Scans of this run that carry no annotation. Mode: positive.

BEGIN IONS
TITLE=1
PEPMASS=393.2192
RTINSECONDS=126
113.0630 69
163.0587 80
164.0862 73
174.0913 46
177.0654 55
185.0696 43
188.1266 41
201.1100 44
213.1008 46
214.1040 100
216.9933 78
233.0725 53
245.1951 56
259.1117 56
261.0293 57
262.1031 75
265.0477 48
314.1136 55
335.1480 58
389.9665 47
391.1480 90
391.2834 69
END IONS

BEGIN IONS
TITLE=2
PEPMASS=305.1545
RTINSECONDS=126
116.0624 2
129.1009 1
132.0919 1
137.0570 4
137.0760 3
138.0589 4
139.0624 1
149.0576 1
161.0876 1
162.0971 2
201.1199 2
205.0844 2
215.1270 2
221.0445 2
231.1801 1
252.1434 2
261.2322 2
270.1369 1
271.0965 2
273.1031 2
287.1338 1
305.1506 100
END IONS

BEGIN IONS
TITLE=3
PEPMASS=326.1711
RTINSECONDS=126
87.0393 3
89.0646 2
108.0877 2
133.0800 2
139.0360 3
183.0849 2
190.1281 2
203.1380 3
215.1601 2
233.1268 3
236.1773 2
252.1461 2
262.1472 2
262.1814 2
264.1700 2
265.1228 2
265.1574 3
266.1360 3
280.1615 41
281.1709 9
282.1881 2
326.1665 100
END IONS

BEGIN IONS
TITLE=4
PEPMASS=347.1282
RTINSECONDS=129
86.0967 2
110.0297 2
123.0805 2
153.0608 10
173.1309 2
185.0777 100
186.0776 8
201.1149 2
208.0830 2
209.0740 2
214.0529 3
214.1044 3
215.1317 2
268.0977 3
275.1084 2
285.1099 3
291.1928 2
293.1211 2
312.2043 2
328.1444 2
328.2061 3
345.2000 10
END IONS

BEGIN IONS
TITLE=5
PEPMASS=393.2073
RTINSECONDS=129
106.0446 74
116.0647 100
127.0379 70
139.0288 62
155.1055 57
177.0524 53
178.0981 53
183.0691 74
188.0786 60
199.0561 52
213.1642 49
216.1304 80
219.1071 50
235.1570 50
279.1066 47
305.0805 46
335.1646 95
339.2086 50
359.1465 54
370.2080 50
376.1537 82
391.2083 61
END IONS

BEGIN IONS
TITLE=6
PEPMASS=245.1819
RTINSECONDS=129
86.0946 76
108.0910 25
119.0784 22
135.0726 20
139.0438 24
152.9849 28
153.0931 5
157.0367 19
185.1360 5
186.1346 14
188.0541 16
193.1264 14
199.1655 19
209.1395 24
211.1398 20
215.0622 21
226.1867 5
227.1632 25
229.1265 19
245.1820 100
END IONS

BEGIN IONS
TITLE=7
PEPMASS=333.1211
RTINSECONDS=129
130.0485 15
137.0369 21
137.0554 73
149.0471 43
150.0566 15
156.0866 15
167.0638 100
170.0811 13
174.0610 18
181.0768 13
188.0630 73
194.0661 14
201.1224 29
203.0932 13
238.0555 17
275.1020 25
303.1265 19
308.0684 14
315.1180 30
317.0825 14
331.1202 18
331.1986 15
END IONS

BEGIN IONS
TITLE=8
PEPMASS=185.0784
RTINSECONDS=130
93.0298 6
95.0383 4
101.0576 11
109.0632 12
123.0388 5
125.0523 13
139.1081 5
153.0501 27
154.0480 13
157.0766 7
161.9666 10
163.1078 9
163.1201 9
166.0906 6
167.0033 6
185.0817 100
END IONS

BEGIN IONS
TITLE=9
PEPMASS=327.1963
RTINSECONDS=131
86.1026 52
89.0564 45
116.0690 47
120.0814 38
133.0911 100
136.0845 42
170.1171 47
177.1042 48
183.1138 49
186.0832 40
191.0708 42
212.0489 38
230.1510 37
233.0598 58
239.1455 51
261.1891 36
265.1119 37
267.2919 39
280.1759 35
310.1503 34
310.1931 35
325.1697 42
END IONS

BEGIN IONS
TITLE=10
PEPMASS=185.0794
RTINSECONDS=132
95.0801 4
97.9841 3
107.0844 2
110.1059 3
125.0623 7
127.0595 4
140.0406 3
143.1145 4
153.0493 17
153.0713 2
154.0573 9
155.0522 2
167.1005 7
170.0463 4
170.0690 2
181.9505 3
185.0786 100
END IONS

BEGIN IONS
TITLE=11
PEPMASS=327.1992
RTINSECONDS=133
89.0554 46
107.0537 18
120.0891 17
133.0805 41
136.0688 19
157.0822 18
166.0972 26
169.1534 18
177.1077 41
177.1272 28
183.1220 20
192.0574 20
201.1300 19
203.0758 17
216.0201 20
241.0833 17
275.1770 23
280.1729 19
291.1930 27
325.1429 30
325.1815 34
327.1967 100
END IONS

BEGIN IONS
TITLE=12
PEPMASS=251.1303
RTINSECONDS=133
115.9752 5
133.1096 5
136.1463 7
155.0601 8
160.0778 7
164.0765 3
171.0951 4
176.1176 4
193.1134 3
200.1055 6
202.0629 5
206.1427 4
216.1244 4
219.1052 5
227.0302 6
229.0581 6
233.1438 6
249.0719 8
251.1297 100
END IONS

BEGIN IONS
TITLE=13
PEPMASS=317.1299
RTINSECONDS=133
149.0686 46
158.1326 17
159.1167 25
167.0730 29
178.0617 26
185.0742 20
185.0945 39
188.1023 18
194.0419 20
194.0613 28
195.0608 21
197.0890 80
209.0874 100
227.0971 38
235.0918 26
236.0960 17
250.0699 24
263.1046 33
267.1604 19
281.0823 28
281.1195 58
299.1216 28
END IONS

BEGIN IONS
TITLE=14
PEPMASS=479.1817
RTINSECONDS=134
133.0503 29
167.0735 20
170.0641 16
181.0826 17
185.0834 99
194.0572 37
195.0949 20
197.0855 25
209.0814 51
219.0288 15
227.0569 16
227.0924 79
251.1304 35
281.0614 16
281.1090 100
282.1043 17
299.0573 15
299.0849 20
299.1256 26
311.1422 24
317.1241 17
347.1313 16
END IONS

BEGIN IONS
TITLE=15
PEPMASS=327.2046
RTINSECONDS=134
87.0456 14
107.0468 16
116.0671 18
133.0873 52
175.1154 9
177.1103 11
181.0477 9
183.1471 14
197.1267 13
203.0641 14
206.0657 9
216.1467 10
239.1480 16
256.0722 10
259.0918 13
265.1843 12
267.2626 9
283.1845 8
303.1731 10
309.0549 9
325.1476 16
327.2011 100
END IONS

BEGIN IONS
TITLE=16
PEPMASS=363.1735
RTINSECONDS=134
104.0721 13
127.0981 12
147.0748 17
149.0403 17
164.0781 34
167.0740 100
174.0752 17
178.0997 15
187.1131 16
189.0864 18
189.1231 19
211.0733 29
214.0963 12
215.0212 14
231.1681 22
277.1538 17
301.1101 16
305.1613 32
319.1026 15
326.1728 18
329.0992 21
331.2249 17
END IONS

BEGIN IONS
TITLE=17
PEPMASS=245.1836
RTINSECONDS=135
86.0976 100
96.0897 8
99.0427 20
111.0862 11
132.0972 19
135.0703 29
159.0857 10
169.1292 25
170.1094 11
191.1011 6
198.1463 11
211.1235 48
211.1514 20
211.9908 5
226.1554 14
227.1205 16
229.1348 15
230.1445 15
243.2168 19
END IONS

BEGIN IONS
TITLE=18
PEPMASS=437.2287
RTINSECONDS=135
97.0655 8
102.0526 9
170.0511 8
192.0706 6
209.1017 7
226.1504 8
227.0773 6
243.2096 6
260.2182 7
268.1655 6
283.1433 7
288.2361 8
290.2217 6
291.0742 5
303.1153 7
314.0822 6
315.1128 5
317.2208 7
362.0774 6
392.1397 9
421.2175 8
437.2325 100
END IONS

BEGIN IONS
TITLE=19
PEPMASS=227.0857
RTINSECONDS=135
99.0430 15
136.1177 22
139.0745 8
140.0867 11
147.0839 15
151.0750 12
165.0529 13
166.0682 13
167.0798 100
178.0643 24
181.1236 15
182.1028 12
187.0016 10
191.0750 8
195.0697 20
209.0865 23
209.1314 18
209.1687 18
209.1966 8
210.1627 11
END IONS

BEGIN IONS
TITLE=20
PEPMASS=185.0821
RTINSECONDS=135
85.0669 10
110.0408 8
124.0806 13
125.0544 8
125.0960 8
132.9986 8
133.9959 10
138.0395 7
139.0398 4
140.0519 11
140.1051 11
153.0540 41
154.0770 8
157.1361 5
161.9542 12
168.0834 9
185.0826 100
END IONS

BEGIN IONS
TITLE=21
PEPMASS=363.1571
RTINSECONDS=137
133.0269 3
143.1044 4
152.9270 3
167.0658 25
167.0951 10
181.0435 4
185.1661 4
198.1010 3
206.9919 3
210.0882 4
225.1059 3
235.1174 3
249.1994 4
255.0971 4
257.2651 4
305.1613 10
344.1360 4
344.2365 4
345.1228 4
361.1630 3
361.2025 5
363.1566 100
END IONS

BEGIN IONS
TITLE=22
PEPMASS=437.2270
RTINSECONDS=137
109.0903 5
120.0706 4
133.0544 4
197.0835 7
233.0838 4
242.0404 4
245.1837 4
251.1184 9
257.1100 5
257.1343 14
258.1492 4
261.0859 6
265.1240 5
275.1659 8
299.0565 3
303.1801 3
305.0911 5
305.1313 5
373.0218 4
373.1164 4
435.1750 8
437.2287 100
END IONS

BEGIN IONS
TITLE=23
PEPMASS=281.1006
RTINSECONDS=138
83.0168 56
86.0975 35
95.0630 40
97.1025 52
113.0726 49
119.0505 40
140.0674 52
170.9980 48
177.0916 58
180.1140 57
181.0877 43
219.0296 51
223.0562 35
236.1649 43
244.0551 34
248.0728 40
253.1211 41
261.0879 35
263.0963 73
263.1664 45
265.1386 100
281.0984 48
END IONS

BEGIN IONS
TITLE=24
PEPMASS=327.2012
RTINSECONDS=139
87.0437 9
89.0537 32
97.0642 8
107.0669 11
107.0877 9
116.0608 8
133.0836 100
177.1085 58
178.1369 8
179.1089 8
195.1206 13
197.1180 8
211.0653 9
221.1414 29
239.1346 20
248.1205 8
259.0529 10
265.1371 18
283.1690 27
284.1557 9
311.1372 8
325.2404 13
END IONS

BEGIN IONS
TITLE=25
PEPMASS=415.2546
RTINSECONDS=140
89.0609 45
106.0318 43
133.0823 51
133.0983 79
175.0873 45
177.0958 93
177.1263 100
206.9645 33
210.0830 45
211.1466 37
221.1305 58
225.0507 36
228.1206 53
228.1373 41
238.1304 36
243.1463 47
265.1140 64
267.1923 37
295.1462 49
310.1788 61
371.2362 62
413.3722 36
END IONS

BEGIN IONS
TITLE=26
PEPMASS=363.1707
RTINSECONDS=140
162.0822 1
163.0761 2
167.0435 2
177.1329 2
183.1461 2
193.0827 2
197.0900 2
203.0562 2
218.1146 2
225.0633 2
299.1390 2
305.1061 3
305.1683 9
305.2001 6
306.1626 2
311.2031 2
316.0666 2
338.1538 2
345.3560 2
361.1990 2
361.2169 2
363.1736 100
END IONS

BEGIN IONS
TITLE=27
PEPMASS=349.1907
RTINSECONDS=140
86.0979 6
89.0605 5
172.1221 9
172.1584 7
173.1104 5
175.0659 7
179.1301 5
187.1073 6
211.0492 6
211.1240 5
212.0797 7
217.1090 7
253.1378 6
288.0860 5
303.1400 7
303.1634 6
311.1618 5
314.2580 5
327.1896 5
333.2475 7
347.1910 11
349.1906 100
END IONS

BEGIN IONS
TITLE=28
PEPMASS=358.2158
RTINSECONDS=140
152.1028 15
163.0711 15
163.0948 27
167.1261 16
185.1791 15
207.0821 21
207.1023 16
207.1399 15
221.1264 17
275.1137 14
279.1576 14
289.1525 14
295.1700 22
313.1802 14
317.0411 14
320.1743 14
323.1376 23
340.1784 14
341.1827 100
341.2611 27
342.1795 29
358.2148 18
END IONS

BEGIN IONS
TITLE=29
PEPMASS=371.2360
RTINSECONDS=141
95.0919 13
99.0449 14
110.0724 12
133.0880 24
151.1132 12
168.9718 12
169.1409 17
175.0974 14
177.1110 14
177.1235 13
185.1196 12
202.1082 12
207.1328 12
243.0241 11
248.1693 14
273.1590 12
283.1726 19
297.1704 15
313.1645 13
355.1711 15
369.1647 11
371.2352 100
END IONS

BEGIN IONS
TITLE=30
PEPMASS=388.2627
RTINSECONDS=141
110.0882 10
133.0813 16
133.1151 12
177.1052 9
186.0840 9
207.1220 38
207.1602 10
222.0736 9
225.1267 13
235.1498 8
241.0611 9
265.1336 9
272.0759 9
277.1823 8
281.1738 9
290.1574 8
303.1414 9
371.2166 100
371.2781 28
372.1872 15
372.2322 30
386.1356 9
END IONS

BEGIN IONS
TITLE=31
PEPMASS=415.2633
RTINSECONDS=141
89.0588 22
90.0629 31
131.0726 17
133.0900 58
167.1165 31
175.0991 23
181.1318 20
182.0992 23
199.1219 18
205.0871 21
210.1630 19
215.1519 19
221.1389 20
231.1089 22
232.1577 20
235.1182 17
357.1318 20
382.1800 20
398.2079 24
401.2404 20
413.1852 20
415.2640 100
END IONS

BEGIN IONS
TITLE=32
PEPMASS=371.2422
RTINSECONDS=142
89.0650 10
97.0270 11
101.0629 9
121.0467 10
133.0871 44
170.0977 10
177.1227 33
191.1389 10
205.1216 12
213.1092 10
221.1427 12
235.1250 13
239.1877 13
251.1513 9
267.1192 10
283.1820 12
309.1395 9
309.2074 12
327.0965 10
353.1871 10
369.1884 11
371.2448 100
END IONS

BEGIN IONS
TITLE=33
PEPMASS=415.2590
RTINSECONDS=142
87.0696 34
110.0596 32
133.0918 100
133.1114 40
167.0804 42
175.0827 52
175.1099 40
177.1140 56
177.1397 39
221.1323 45
222.1356 40
224.1026 34
235.1363 42
239.1363 35
241.1294 37
243.1396 36
256.1532 37
354.1981 32
373.2313 34
385.3238 37
397.2583 39
413.2202 46
END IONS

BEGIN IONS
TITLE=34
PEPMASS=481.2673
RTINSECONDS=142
106.0436 44
115.0444 49
167.1171 45
173.0994 25
177.0589 32
177.0884 26
183.1282 32
209.0538 28
219.1060 25
237.0737 25
237.1252 25
251.1344 100
252.1576 45
267.1051 25
271.2032 26
283.1663 39
284.0785 29
315.1622 39
341.1276 28
358.1993 25
446.1724 25
453.0824 29
END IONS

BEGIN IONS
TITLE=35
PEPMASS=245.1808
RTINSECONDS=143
84.0458 17
86.0996 100
99.0406 17
121.0916 15
123.0884 17
139.0449 14
149.0858 20
151.1210 16
169.1363 23
173.0222 21
185.1165 16
188.0783 20
197.1252 13
198.1194 15
198.1313 14
199.1989 21
209.1714 19
211.1252 33
211.1596 49
215.0547 14
226.1590 15
229.1297 28
END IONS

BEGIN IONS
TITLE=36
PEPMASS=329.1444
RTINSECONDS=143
107.0640 33
109.0803 32
113.0856 31
120.0798 43
123.0934 31
136.0731 47
137.0884 58
167.1354 38
169.0881 31
172.1221 100
173.0524 38
173.0867 64
177.1338 34
197.1246 55
197.1540 34
205.0734 31
221.1154 31
233.1279 35
309.1832 31
311.1578 32
311.1906 47
327.1355 40
END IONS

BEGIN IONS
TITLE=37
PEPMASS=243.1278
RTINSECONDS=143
84.0486 18
85.1117 22
86.1014 30
107.0425 19
115.0772 17
117.0954 14
125.1107 19
132.0891 28
132.1152 19
149.1036 14
150.0990 18
153.1043 18
161.1033 21
183.0922 15
186.0469 19
197.1393 100
198.1352 28
207.1333 16
207.1731 19
225.1163 17
225.1756 17
226.0961 23
END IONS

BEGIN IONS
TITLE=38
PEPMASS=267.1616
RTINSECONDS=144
99.0359 5
105.0415 5
125.1334 5
139.0581 6
139.0710 6
159.0818 5
166.0766 5
179.0744 5
183.1091 5
190.0982 5
192.1026 4
193.1247 4
206.1130 5
210.1268 5
231.1464 6
248.1359 9
249.1175 100
250.1169 10
250.1569 5
251.1481 7
265.1405 7
267.1632 35
END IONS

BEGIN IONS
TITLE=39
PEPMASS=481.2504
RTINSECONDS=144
87.0435 48
93.0697 52
107.0499 75
174.1042 42
177.0490 41
177.1078 36
209.0901 39
232.1001 47
234.0805 38
251.1275 100
255.1130 37
255.2329 42
275.1152 41
278.1024 38
279.2061 44
283.1625 79
297.0464 48
297.1219 49
300.1096 46
421.2063 42
451.1944 38
461.2393 43
END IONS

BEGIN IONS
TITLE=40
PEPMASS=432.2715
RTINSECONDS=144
84.0775 10
133.0870 27
140.0655 10
151.0447 10
177.1198 19
187.0777 11
204.0577 10
215.1310 12
221.1368 10
225.1213 11
236.0070 10
252.1084 9
258.1831 10
281.1530 10
293.9909 10
304.0973 10
304.1249 10
309.2324 12
333.0113 10
414.1709 12
415.2690 100
416.2707 15
END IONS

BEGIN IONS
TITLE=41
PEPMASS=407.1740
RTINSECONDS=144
133.0258 49
148.0831 43
166.0788 53
166.1241 48
171.1483 61
181.0115 42
203.0910 45
206.0898 77
209.0728 42
223.1154 42
233.0948 44
233.1165 47
235.1160 62
250.0836 50
265.0887 52
268.0880 54
282.2188 51
330.1946 43
349.1921 100
349.2450 47
405.1841 62
405.2184 69
END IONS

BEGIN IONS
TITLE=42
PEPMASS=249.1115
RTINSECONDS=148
110.0722 8
111.0442 7
112.8496 7
115.0361 14
120.0796 11
133.0629 9
141.1018 6
153.0504 9
159.0721 6
162.0626 8
170.0689 10
171.0845 6
177.0067 6
187.0730 6
188.0745 9
199.0757 9
199.1818 6
204.0744 8
215.1194 8
231.1047 7
234.0833 6
249.1112 100
END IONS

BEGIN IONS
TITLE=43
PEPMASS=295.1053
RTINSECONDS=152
97.0275 35
115.0377 100
116.0422 16
121.0977 15
133.0489 91
159.0769 16
165.0530 13
169.0519 15
174.0598 15
192.0956 19
199.0589 14
201.1206 14
217.0894 14
229.0828 13
241.0613 13
242.0694 17
259.0791 23
277.0885 40
278.1257 16
279.0936 14
287.0511 13
293.1299 24
END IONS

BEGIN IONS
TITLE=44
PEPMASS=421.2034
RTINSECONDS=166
167.0683 5
174.0531 3
179.0811 3
181.0476 4
190.0732 4
209.0831 4
213.1638 4
217.0795 2
223.1038 2
247.0956 2
249.1090 31
250.0244 2
250.1102 7
263.1229 4
288.1349 2
290.1508 2
290.1669 3
305.1545 3
355.1619 3
419.1248 4
419.1918 3
421.2032 100
END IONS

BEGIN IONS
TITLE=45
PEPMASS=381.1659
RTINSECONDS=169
93.0457 19
94.0712 18
121.0387 47
165.0895 13
173.0594 16
179.0668 24
181.0527 25
190.0931 16
191.1121 16
206.1122 15
215.1346 19
233.1173 23
248.1452 15
249.1277 25
333.1260 18
337.1948 13
345.1531 37
347.1525 14
363.1566 100
364.1706 22
379.1731 15
379.2039 14
END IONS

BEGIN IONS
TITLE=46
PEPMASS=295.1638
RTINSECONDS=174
89.0566 9
93.0692 5
133.0615 5
133.0852 8
155.0961 7
172.1200 5
177.0904 4
181.1039 7
189.1525 5
190.9994 8
210.0612 5
221.1088 5
221.1355 7
225.0882 5
237.0945 9
253.0883 11
253.1193 5
277.1511 11
278.1513 4
279.1382 16
293.1388 9
295.1627 100
END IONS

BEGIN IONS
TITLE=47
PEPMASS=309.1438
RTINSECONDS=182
101.0354 8
101.0620 9
127.0832 9
137.0650 7
139.0523 8
143.1043 8
169.1131 7
173.1209 8
181.0810 7
183.1008 8
193.0673 8
195.1003 9
211.0795 14
239.1801 8
245.0892 10
245.1062 8
251.1757 13
257.1450 11
291.1014 16
291.1878 12
307.1537 42
309.1410 100
END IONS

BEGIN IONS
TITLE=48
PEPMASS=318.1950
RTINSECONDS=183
99.0418 13
100.1120 13
125.0269 12
133.0888 15
149.0551 12
162.9897 11
165.0532 26
167.0318 58
191.1415 13
195.0207 13
197.0417 12
210.0902 15
211.0763 14
224.0282 12
227.1270 15
255.1306 16
258.1834 18
283.1519 100
283.1877 19
285.1607 12
301.1604 47
312.1319 12
END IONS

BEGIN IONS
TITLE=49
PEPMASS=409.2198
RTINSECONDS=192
89.0581 17
94.0640 12
105.0689 18
165.0972 14
177.1208 12
185.1192 9
200.0987 16
233.1560 10
252.0881 11
263.1467 10
265.1329 14
279.1538 10
280.1214 14
305.1006 11
315.1886 14
327.1027 15
341.1595 11
370.1187 12
391.2184 24
407.2003 52
407.2342 18
409.2146 100
END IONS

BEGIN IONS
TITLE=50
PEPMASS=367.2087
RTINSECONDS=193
123.0775 35
127.0648 29
133.0902 29
161.0830 36
183.0873 35
184.1487 35
189.1324 29
190.0813 47
195.9132 30
219.0793 33
255.1407 43
263.1705 38
291.1874 40
302.1018 33
323.1047 36
335.1579 33
347.1484 62
349.1875 74
351.2091 54
365.1219 89
365.1617 73
365.1891 100
END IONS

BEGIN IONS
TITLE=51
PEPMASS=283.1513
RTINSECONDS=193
97.0936 6
123.1195 7
124.0453 6
130.0879 7
155.1057 6
163.0757 10
205.0666 8
210.0651 8
227.1267 6
229.1550 6
235.1968 5
243.2338 9
247.1268 6
247.2429 10
249.1866 5
253.0889 13
263.2369 6
265.1320 7
266.2534 6
267.1942 7
281.1819 9
283.1490 100
END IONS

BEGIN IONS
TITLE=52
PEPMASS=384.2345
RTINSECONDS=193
89.0585 95
97.0242 18
133.0885 100
161.1191 20
163.1165 18
177.1145 54
193.1195 20
193.9317 19
195.1219 41
198.1193 18
227.1404 20
229.1369 20
259.0865 18
261.1533 18
265.1510 19
365.2033 21
366.1960 24
369.1644 21
371.2306 27
382.1983 33
382.2229 39
384.2345 27
END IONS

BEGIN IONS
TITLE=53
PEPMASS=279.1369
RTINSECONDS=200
109.1024 37
113.0909 34
132.0550 47
133.0620 57
135.0395 57
149.0537 36
151.0776 46
156.0706 45
159.1077 33
186.0931 30
191.0933 33
192.0954 61
199.0740 46
202.1669 32
211.0752 100
213.0955 42
225.0921 82
238.0938 31
261.1349 31
261.1838 31
267.0907 44
277.1587 30
END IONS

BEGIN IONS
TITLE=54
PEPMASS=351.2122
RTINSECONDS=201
91.0557 2
127.0755 3
166.0909 3
173.1378 2
177.0938 2
187.1385 3
191.0688 2
209.1519 3
237.1042 2
251.1608 2
253.1126 2
261.0576 3
313.1723 2
317.2072 2
329.0954 2
331.1838 3
333.1852 5
333.2271 4
334.2058 3
349.1552 3
349.1942 10
351.2130 100
END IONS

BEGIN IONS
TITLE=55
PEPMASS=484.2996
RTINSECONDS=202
89.0611 9
90.0604 11
125.0972 11
133.0850 16
135.0868 8
137.0284 11
156.0742 17
166.0601 10
177.0494 11
181.1139 8
229.1222 11
231.0935 8
235.1278 9
293.1455 9
293.2169 10
367.1993 10
422.2200 8
438.2964 9
466.2822 26
481.2568 11
482.2801 11
484.3021 100
END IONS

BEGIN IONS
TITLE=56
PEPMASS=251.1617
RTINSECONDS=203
99.0435 7
107.0448 6
123.0803 10
152.0612 9
160.1222 6
191.1419 11
200.0689 13
204.0932 6
209.1123 7
211.0669 7
217.1534 6
232.0982 12
233.1462 6
235.1467 8
235.2056 5
251.1594 100
END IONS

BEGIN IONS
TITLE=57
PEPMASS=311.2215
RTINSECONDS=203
94.0706 23
99.0425 49
101.0619 32
109.0667 25
109.1019 25
114.0942 24
121.0660 37
144.0964 25
171.1183 57
189.1273 51
195.1648 27
208.1427 24
211.1341 39
211.1688 32
239.1779 24
269.2544 30
275.1959 62
291.1978 23
293.2132 52
294.2071 28
309.1708 59
311.2244 100
END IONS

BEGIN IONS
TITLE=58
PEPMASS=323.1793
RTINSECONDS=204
111.0828 44
115.0747 26
123.0456 34
125.1014 89
129.0538 31
135.0839 41
149.0938 38
163.1116 27
165.0856 31
193.0835 30
251.1439 33
279.1448 31
289.1750 31
301.0580 28
304.1916 43
305.1731 42
306.1669 32
307.1874 26
310.1436 46
310.2446 36
321.1717 100
321.2053 50
END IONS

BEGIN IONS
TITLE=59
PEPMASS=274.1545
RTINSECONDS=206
97.0625 7
105.0709 10
136.0419 7
141.0842 4
160.0878 9
172.0926 4
176.0445 6
181.0618 6
213.1357 10
214.1077 5
216.0703 6
217.1512 7
229.1359 6
230.1762 10
231.1685 5
235.0431 6
238.1397 8
240.0109 6
241.1395 6
247.1462 3
272.1775 10
274.1512 100
END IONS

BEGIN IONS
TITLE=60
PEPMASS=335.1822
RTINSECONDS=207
93.0699 6
104.1000 5
111.0483 8
114.0945 6
123.0830 5
124.0496 6
139.0719 4
145.0861 7
165.0910 8
167.1151 6
181.0495 4
182.1090 7
191.0875 7
222.0737 5
253.1406 6
255.1524 7
317.1374 5
319.1530 6
319.1907 10
333.1556 13
333.2293 4
335.1808 100
END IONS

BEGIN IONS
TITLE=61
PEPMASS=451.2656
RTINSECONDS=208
79.0551 9
95.0479 8
99.0517 13
133.0910 11
152.0472 11
215.1301 8
231.1179 9
251.1232 10
273.1822 13
285.0846 12
303.0760 9
305.0810 12
324.1227 10
349.1977 11
393.2387 10
394.1406 8
418.1794 10
429.0361 9
435.2767 9
449.2065 33
449.2420 17
451.2629 100
END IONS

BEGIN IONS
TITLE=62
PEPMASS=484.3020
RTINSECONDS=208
117.0858 37
133.0898 23
135.0801 24
175.0666 21
207.1017 41
216.0699 22
224.1022 19
251.1218 20
259.1257 20
267.1640 20
302.1349 20
304.1336 28
319.1404 19
323.2106 23
332.1514 27
349.2288 21
420.2729 32
429.2438 20
463.2292 20
464.2739 20
482.2625 31
484.2990 100
END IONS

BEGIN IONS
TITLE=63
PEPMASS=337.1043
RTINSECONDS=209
97.0983 28
133.1032 43
165.0951 37
176.0731 38
181.0454 45
190.1258 29
193.0849 28
205.1367 38
221.1033 30
253.1549 30
273.1252 32
279.1176 26
281.0828 26
283.1720 37
303.1499 28
303.1844 39
317.2239 39
319.1826 29
320.0804 27
321.1916 50
335.1407 57
335.1767 100
END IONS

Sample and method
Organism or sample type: Homo sapiens
Instrument: maXis
Preparation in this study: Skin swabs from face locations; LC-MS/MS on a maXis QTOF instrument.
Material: facial skin swab
Time: day 1, 4 hours after first use
Treatment: Colgate facial cleanser
Project: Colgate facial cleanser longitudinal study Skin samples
